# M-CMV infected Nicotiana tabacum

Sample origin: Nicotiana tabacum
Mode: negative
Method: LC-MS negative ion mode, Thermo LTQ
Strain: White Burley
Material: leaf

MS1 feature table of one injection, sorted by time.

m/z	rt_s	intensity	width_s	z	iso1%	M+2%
831.5	309	7.9e2	9	-	-	-
259.2	309	7.8e2	17	-	-	-
342.4	310	2.0e3	4	-	-	-
351.4	310	1.9e3	5	-	-	-
272.4	310	1.9e3	4	-	-	-
501.4	310	1.2e3	5	-	-	-
366.7	310	1.1e3	3	-	-	-
442.7	310	1.1e3	3	-	-	-
552.4	310	9.3e2	4	-	-	-
818.2	310	9.2e2	9	-	-	-
304.2	310	8.1e2	3	-	-	-
525.2	310	7.8e2	18	-	-	-
249.2	310	4.4e3	2	-	-	-
951.8	310	1.7e3	6	-	-	-
425.3	310	1.3e3	6	-	-	-
391.1	310	1.1e3	4	-	-	-
413.4	310	9.6e2	6	-	-	-
843.6	310	9.4e2	7	-	-	-
365.0	311	3.3e3	2	-	-	-
700.2	311	2.0e3	3	-	-	-
372.3	311	1.4e3	4	-	-	-
672.6	311	1.2e3	6	-	-	-
910.0	311	9.9e2	4	-	-	-
888.4	311	9.6e2	3	-	-	-
252.3	311	8.8e2	10	-	-	-
493.2	311	8.5e2	2	-	-	-
452.5	311	7.7e2	6	-	-	-
755.2	311	7.3e2	5	-	-	-
883.4	311	2.1e3	8	-	-	-
773.6	311	1.8e3	5	1	41	-
362.5	311	1.5e3	11	-	-	-
268.3	311	1.4e3	3	-	-	-
499.0	311	1.1e3	4	-	-	-
196.1	311	9.0e2	13	-	-	-
853.5	311	7.7e2	2	-	-	-
326.2	312	2.0e3	2	-	-	-
523.3	312	2.0e3	3	-	-	-
695.6	312	1.4e3	6	-	-	-
352.4	312	1.4e3	16	-	-	-
663.4	312	9.3e2	4	-	-	-
725.5	312	9.0e2	5	-	-	-
420.5	312	8.4e2	10	-	-	-
419.4	312	8.3e2	6	-	-	-
921.6	312	3.9e3	3	1	50	-
412.3	312	2.4e3	2	-	-	-
727.6	312	2.2e3	3	-	-	-
324.4	312	2.1e3	8	-	-	-
869.2	312	1.9e3	8	-	-	-
444.4	312	1.8e3	4	-	-	-
212.2	312	1.4e3	8	-	-	-
363.2	312	1.4e3	8	-	-	-
509.2	312	1.3e3	3	-	-	-
487.4	312	1.2e3	8	-	-	-
387.1	312	1.1e3	4	-	-	-
780.1	312	9.8e2	5	-	-	-
261.3	312	9.8e2	4	-	-	-
368.4	312	9.5e2	8	-	-	-
682.5	312	8.5e2	4	-	-	-
944.4	312	7.6e2	3	-	-	-
395.5	313	5.8e3	3	-	-	-
265.3	313	3.7e3	3	1	21	-
458.8	313	2.9e3	2	-	-	-
290.3	313	2.8e3	3	-	-	-
690.6	313	2.0e3	2	-	-	-
771.2	313	1.7e3	2	-	-	-
430.2	313	1.6e3	3	-	-	-
407.2	313	1.5e3	4	-	-	-
394.5	313	1.5e3	7	-	-	-
475.3	313	1.2e3	3	-	-	-
463.5	313	1.1e3	16	-	-	-
435.4	313	9.8e2	7	-	-	-
388.4	313	8.1e2	4	-	-	-
497.3	313	7.6e2	10	-	-	-
655.0	313	7.3e2	4	-	-	-
343.3	313	4.4e3	3	-	-	-
395.4	313	3.7e3	2	-	-	-
365.3	313	3.4e3	1	-	-	-
629.5	313	2.9e3	4	-	-	-
451.3	313	1.3e3	2	-	-	-
797.5	313	1.3e3	3	-	-	-
464.6	313	1.2e3	6	-	-	-
176.3	313	1.1e3	4	-	-	-
685.2	313	9.8e2	4	-	-	-
851.4	313	8.1e2	5	-	-	-
306.4	313	8.0e2	4	-	-	-
320.4	314	3.7e3	2	-	-	-
885.1	314	3.5e3	5	-	-	-
953.4	314	1.3e3	4	1	70	-
232.2	314	1.1e3	7	-	-	-
364.5	314	9.6e2	5	-	-	-
745.6	314	9.0e2	6	-	-	-
254.5	314	3.1e3	15	-	-	-
657.3	314	2.3e3	2	-	-	-
537.3	314	1.9e3	3	-	-	-
726.8	314	1.6e3	3	-	-	-
696.5	314	1.2e3	7	-	-	-
809.5	314	8.1e2	3	-	-	-
596.5	315	5.9e3	1	-	-	-
369.2	315	2.3e3	5	-	-	-
411.4	315	1.8e3	3	-	-	-
709.4	315	1.5e3	4	-	-	-
595.5	315	1.1e3	4	-	-	-
896.3	315	1.1e3	14	-	-	-
780.4	315	1.0e3	5	-	-	-
890.2	315	9.7e2	3	-	-	-
399.4	315	2.4e3	2	-	-	-
883.0	315	1.9e3	3	-	-	-
413.5	315	1.1e3	3	-	-	-
549.4	315	9.6e2	4	-	-	-
489.6	316	2.7e3	3	1	37	-
465.4	316	2.6e3	2	-	-	-
529.3	316	2.0e3	3	-	-	-
336.7	316	1.9e3	2	-	-	-
406.4	316	1.5e3	7	-	-	-
409.4	316	1.2e3	16	-	-	-
591.2	316	1.1e3	2	-	-	-
455.4	316	9.1e2	5	-	-	-
421.0	316	8.2e2	5	-	-	-
402.1	316	8.0e2	7	-	-	-
651.5	316	3.3e3	2	1	46	-
951.9	316	1.6e3	6	-	-	-
744.6	316	1.3e3	15	-	-	-
457.3	316	1.1e3	3	-	-	-
836.4	316	9.6e2	5	-	-	-
261.2	316	9.3e2	12	-	-	-
408.7	316	7.9e2	3	-	-	-
624.8	317	4.1e3	2	-	-	-
869.5	317	3.1e3	2	-	-	-
676.1	317	2.0e3	3	-	-	-
621.7	317	1.5e3	4	-	-	-
853.8	317	1.2e3	5	-	-	-
488.7	317	1.2e3	3	-	-	-
342.4	317	1.2e3	3	-	-	-
495.1	317	1.1e3	3	-	-	-
835.4	317	1.1e3	6	-	-	-
511.0	317	1.1e3	3	-	-	-
535.4	317	9.5e2	5	-	-	-
930.5	317	3.6e3	8	-	-	-
338.3	317	3.4e3	3	-	-	-
429.3	317	1.7e3	8	-	-	-
509.3	317	1.6e3	2	-	-	-
376.4	317	1.2e3	8	-	-	-
383.4	318	2.8e3	2	-	-	-
406.7	318	2.6e3	6	-	-	-
270.4	318	2.2e3	17	-	-	-
274.2	318	1.4e3	5	-	-	-
423.5	318	1.1e3	5	-	-	-
654.6	318	1.1e3	2	-	-	-
856.0	318	9.5e2	3	-	-	-
462.3	318	8.9e2	2	-	-	-
693.4	318	8.2e2	6	-	-	-
243.3	318	5.4e3	4	1	23	-
233.3	318	3.8e3	2	-	-	-
743.6	318	2.3e3	12	-	-	-
371.3	318	1.7e3	11	-	-	-
808.5	318	1.5e3	4	-	-	-
210.2	318	9.5e2	7	-	-	-
390.5	318	8.0e2	3	-	-	-
585.6	318	7.8e2	3	-	-	-
596.9	319	5.5e3	1	-	-	-
365.4	319	4.9e3	2	-	-	-
681.0	319	4.1e3	2	-	-	-
349.4	319	3.1e3	2	-	-	-
710.5	319	3.0e3	2	-	-	-
361.3	319	2.4e3	5	-	-	-
711.6	319	2.3e3	6	1	45	-
610.7	319	2.3e3	2	-	-	-
932.3	319	2.2e3	3	-	-	-
914.5	319	2.2e3	12	-	-	-
674.6	319	1.5e3	3	-	-	-
350.4	319	1.3e3	3	-	-	-
231.2	319	1.1e3	10	-	-	-
970.6	319	1.0e3	3	-	-	-
508.5	319	8.3e2	5	-	-	-
657.3	319	4.8e3	2	-	-	-
352.8	319	4.1e3	2	-	-	-
552.2	319	3.6e3	3	-	-	-
360.8	319	2.5e3	6	-	-	-
882.9	319	2.4e3	6	-	-	-
695.4	319	2.0e3	9	-	-	-
928.8	319	1.6e3	2	-	-	-
804.3	319	1.4e3	12	-	-	-
716.9	319	1.4e3	4	-	-	-
944.9	319	1.2e3	8	-	-	-
643.5	319	1.1e3	4	-	-	-
857.6	319	9.3e2	3	-	-	-
391.3	319	8.6e2	4	-	-	-
705.9	319	8.1e2	2	-	-	-
225.2	319	5.4e3	2	-	-	-
160.4	319	3.8e3	4	-	-	-
237.3	319	2.4e3	4	-	-	-
816.4	319	1.7e3	8	-	-	-
382.4	319	1.5e3	6	-	-	-
781.3	319	1.2e3	5	-	-	-
699.0	319	1.1e3	7	-	-	-
875.5	320	2.8e3	2	-	-	-
207.2	320	2.4e3	10	-	-	-
273.2	320	2.2e3	4	-	-	-
335.4	320	2.0e3	5	-	-	-
673.9	320	1.4e3	2	-	-	-
642.3	320	1.3e3	3	-	-	-
336.5	320	1.3e3	9	-	-	-
805.4	320	1.2e3	17	-	-	-
754.8	320	1.1e3	4	-	-	-
392.4	320	5.8e3	2	-	-	-
181.1	320	5.0e3	4	-	-	-
675.0	320	4.6e3	6	-	-	-
658.9	320	3.4e3	3	-	-	-
688.7	320	2.8e3	3	-	-	-
220.2	320	1.8e3	5	-	-	-
462.7	320	1.8e3	3	-	-	-
670.6	320	1.6e3	5	-	-	-
573.4	320	1.5e3	5	-	-	-
777.6	320	1.4e3	6	-	-	-
705.1	321	3.3e3	3	-	-	-
275.3	321	1.2e3	14	-	-	-
666.3	321	1.1e3	2	-	-	-
809.5	321	5.8e3	2	-	-	-
305.3	321	3.3e3	3	-	-	-
458.8	321	2.4e3	4	-	-	-
294.3	321	2.2e3	6	-	-	-
485.3	321	1.4e3	2	-	-	-
633.8	322	2.4e3	3	-	-	-
395.1	322	5.8e3	2	1	35	-
649.9	322	2.9e3	3	-	-	-
957.7	322	2.6e3	2	-	-	-
845.0	322	2.3e3	3	-	-	-
130.1	322	2.3e3	3	-	-	-
638.7	322	2.1e3	3	1	61	-
370.5	322	1.9e3	12	-	-	-
467.3	322	1.6e3	4	-	-	-
478.5	322	1.2e3	6	-	-	-
936.6	322	1.2e3	3	-	-	-
441.6	322	7.9e2	4	-	-	-
748.7	322	7.7e2	3	-	-	-
263.3	323	5.6e3	2	1	27	-
644.1	323	3.4e3	2	-	-	-
567.6	323	1.4e3	6	-	-	-
911.2	323	1.2e3	5	-	-	-
491.4	323	8.2e2	3	-	-	-
142.1	323	8.0e2	3	-	-	-
382.9	323	1.6e3	8	-	-	-
389.2	324	3.4e3	3	-	-	-
482.4	324	2.2e3	4	-	-	-
806.3	324	1.4e3	8	-	-	-
972.8	324	1.3e3	2	-	-	-
953.4	324	1.3e3	5	-	-	-
251.4	324	5.9e3	2	-	-	-
431.4	324	5.7e3	3	1	26	-
239.3	324	5.4e3	2	1	21	-
352.5	324	5.1e3	4	-	-	-
627.7	324	2.9e3	11	-	-	-
489.5	324	2.2e3	7	-	-	-
752.6	324	2.2e3	3	-	-	-
915.5	324	2.0e3	4	-	-	-
391.7	324	1.9e3	5	-	-	-
428.7	324	1.5e3	4	-	-	-
700.8	324	1.4e3	6	-	-	-
300.4	324	5.2e3	2	-	-	-
671.6	324	4.3e3	9	-	-	-
773.0	324	3.9e3	2	-	-	-
771.0	324	3.9e3	2	-	-	-
148.1	324	3.5e3	4	-	-	-
363.3	324	3.2e3	1	-	-	-
175.1	324	3.0e3	16	-	-	-
586.5	324	2.8e3	3	1	43	-
701.7	324	2.8e3	11	-	-	-
904.2	324	2.4e3	3	-	-	-
726.8	324	2.4e3	3	-	-	-
416.4	324	2.3e3	7	-	-	-
609.0	324	2.3e3	8	-	-	-
955.0	324	2.2e3	3	-	-	-
377.3	324	1.6e3	6	-	-	-
390.9	324	1.5e3	6	-	-	-
623.9	324	1.3e3	7	-	-	-
890.6	324	1.1e3	7	-	-	-
503.1	324	9.9e2	2	-	-	-
398.5	325	5.1e3	6	-	-	-
351.3	325	4.4e3	3	-	-	-
94.1	325	2.6e3	10	-	-	-
483.4	325	1.9e3	6	-	-	-
896.2	325	1.8e3	6	-	-	-
632.0	325	1.6e3	5	-	-	-
892.5	325	1.2e3	2	-	-	-
378.4	325	1.2e3	7	-	-	-
585.7	325	9.9e2	3	-	-	-
709.2	325	3.3e3	4	-	-	-
594.9	325	2.8e3	3	-	-	-
844.3	325	2.7e3	10	-	-	-
467.6	325	1.4e3	5	-	-	-
230.2	325	1.4e3	3	-	-	-
943.2	325	1.2e3	14	-	-	-
823.6	325	1.2e3	4	-	-	-
865.4	325	1.1e3	5	-	-	-
276.4	326	5.7e3	2	-	-	-
655.7	326	5.2e3	4	-	-	-
913.4	326	4.6e3	12	-	-	-
315.3	326	4.1e3	3	-	-	-
195.1	326	3.3e3	3	-	-	-
807.6	326	2.0e3	8	-	-	-
643.7	326	1.7e3	2	-	-	-
498.6	326	1.6e3	3	-	-	-
286.4	326	1.3e3	8	-	-	-
236.4	326	1.0e3	5	-	-	-
441.4	326	4.8e3	2	-	-	-
658.7	326	4.2e3	3	-	-	-
328.4	326	4.2e3	5	-	-	-
771.9	326	3.8e3	3	-	-	-
652.2	326	3.8e3	4	-	-	-
728.6	326	2.9e3	2	-	-	-
529.5	326	2.5e3	4	-	-	-
465.4	326	2.3e3	5	-	-	-
385.2	326	2.2e3	6	-	-	-
466.6	326	2.1e3	7	-	-	-
722.7	326	1.9e3	3	-	-	-
310.5	326	1.6e3	3	-	-	-
409.4	326	5.6e3	3	-	-	-
770.7	326	4.3e3	3	-	-	-
639.3	326	4.2e3	5	1	59	-
593.8	326	3.9e3	8	-	-	-
666.9	326	3.4e3	4	-	-	-
971.8	326	2.9e3	1	1	39	-
944.2	326	2.4e3	3	-	-	-
868.6	326	2.1e3	3	-	-	-
690.6	326	2.0e3	6	-	-	-
493.7	326	1.5e3	5	-	-	-
421.6	326	1.2e3	2	-	-	-
411.5	327	3.6e3	3	-	-	-
527.4	327	3.3e3	2	-	-	-
640.7	327	3.0e3	3	-	-	-
680.2	327	2.3e3	5	-	-	-
696.8	327	2.3e3	4	-	-	-
677.9	327	2.2e3	3	-	-	-
705.3	327	2.1e3	3	-	-	-
546.8	327	1.9e3	3	-	-	-
958.7	327	1.8e3	4	-	-	-
376.4	327	1.3e3	15	-	-	-
364.4	327	1.2e3	4	-	-	-
511.6	327	5.1e3	2	1	37	-
665.1	327	4.4e3	4	-	-	-
655.0	327	4.2e3	3	-	-	-
379.4	327	4.1e3	2	-	-	-
245.4	327	3.3e3	2	-	-	-
513.5	327	3.1e3	3	-	-	-
541.4	327	2.3e3	4	-	-	-
684.3	327	2.0e3	8	-	-	-
432.7	327	2.0e3	3	-	-	-
142.3	327	2.0e3	4	-	-	-
611.3	327	2.0e3	3	-	-	-
729.8	327	1.7e3	9	-	-	-
358.4	327	1.6e3	5	-	-	-
390.4	327	1.2e3	9	-	-	-
956.4	327	1.1e3	3	-	-	-
820.7	328	3.5e3	4	-	-	-
627.1	328	2.4e3	9	-	-	-
889.3	328	2.3e3	10	-	-	-
890.0	328	2.1e3	3	1	84	-
425.5	328	2.0e3	7	-	-	-
606.9	328	1.5e3	3	-	-	-
139.1	328	1.4e3	7	-	-	-
154.2	328	1.4e3	11	-	-	-
523.5	328	1.2e3	5	-	-	-
427.4	328	1.2e3	9	-	-	-
301.4	328	3.5e3	2	-	-	-
680.9	328	3.3e3	5	-	-	-
683.4	328	2.1e3	3	-	-	-
594.6	328	1.8e3	7	-	-	-
676.7	328	1.8e3	3	-	-	-
631.3	328	1.1e3	5	-	-	-
172.4	329	5.8e3	13	-	-	-
507.7	329	4.5e3	4	-	-	-
400.1	329	3.7e3	11	-	-	-
505.2	329	3.2e3	3	-	-	-
942.1	329	1.6e3	3	-	-	-
707.8	329	1.4e3	2	-	-	-
429.5	329	1.2e3	10	-	-	-
757.1	329	9.9e2	3	-	-	-
851.3	329	8.0e2	3	-	-	-
226.3	329	3.0e3	3	-	-	-
689.4	329	2.9e3	7	-	-	-
642.7	329	2.9e3	17	-	-	-
657.2	329	1.9e3	3	-	-	-
591.7	329	1.8e3	4	-	-	-
951.7	329	1.6e3	7	-	-	-
982.2	329	1.2e3	4	-	-	-
637.7	330	5.6e3	3	-	-	-
396.8	330	5.3e3	4	-	-	-
499.5	330	4.2e3	3	-	-	-
816.3	330	2.5e3	8	-	-	-
564.7	330	2.5e3	4	-	-	-
557.4	330	2.4e3	3	-	-	-
686.6	330	2.0e3	3	-	-	-
771.0	330	1.7e3	4	-	-	-
484.6	330	1.7e3	2	-	-	-
705.0	330	1.6e3	3	-	-	-
438.7	330	1.5e3	7	-	-	-
365.4	330	1.4e3	9	-	-	-
804.9	330	8.8e2	3	-	-	-
392.4	330	5.6e3	4	-	-	-
929.5	330	3.0e3	4	-	-	-
